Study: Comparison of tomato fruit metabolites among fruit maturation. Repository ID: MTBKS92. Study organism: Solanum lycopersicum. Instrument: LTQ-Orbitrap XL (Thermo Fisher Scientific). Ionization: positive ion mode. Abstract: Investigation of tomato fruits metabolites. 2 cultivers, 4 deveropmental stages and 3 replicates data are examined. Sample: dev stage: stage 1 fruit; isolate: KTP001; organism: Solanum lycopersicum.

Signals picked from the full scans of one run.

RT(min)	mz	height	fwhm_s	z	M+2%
97.97	165.991	5.7e4	4	-	-
97.97	100.957	5.5e4	6	-	-
97.97	248.863	5.3e4	6	-	-
97.97	146.980	4.6e4	13	-	-
97.97	187.984	3.7e4	4	-	-
97.97	114.017	3.4e4	7	-	-
97.97	147.952	3.2e4	4	-	-
97.99	102.034	8.8e4	11	-	-
97.99	133.972	7.5e4	9	-	-
97.99	119.014	6.7e4	7	-	-
97.99	195.993	5.4e4	19	-	-
97.99	100.014	4.8e4	7	-	-
97.99	138.995	3.7e4	19	-	-
97.99	103.956	3.6e4	9	-	-
97.99	327.120	3.5e4	8	-	-
98.02	139.963	1.2e5	47	-	-
98.02	180.990	9.3e4	29	-	-
98.02	163.991	8.1e4	9	-	-
98.02	154.967	6.5e4	20	-	-
98.02	110.008	5.1e4	16	-	-
98.04	154.990	1.5e5	33	-	-
98.04	110.522	5.4e4	9	-	-
98.04	285.893	4.2e4	14	-	-
98.04	327.112	3.8e4	15	-	-
98.04	577.979	3.3e4	14	-	-
98.07	246.862	7.6e4	15	-	-
98.07	327.108	5.3e4	13	-	-
98.07	140.951	5.3e4	11	-	-
98.07	192.061	4.3e4	55	-	-
98.07	183.986	4.0e4	26	-	-
98.10	172.956	1.6e5	26	-	-
98.10	174.953	5.2e4	23	-	-
98.12	131.930	5.3e4	25	-	-
98.12	150.020	4.3e4	11	-	-
98.12	577.946	3.2e4	13	-	-
98.15	578.129	3.9e4	13	-	-
98.18	199.271	5.9e4	16	-	-
98.18	199.975	4.2e4	22	-	-
98.18	578.046	4.0e4	11	-	-
98.18	578.084	3.4e4	10	-	-
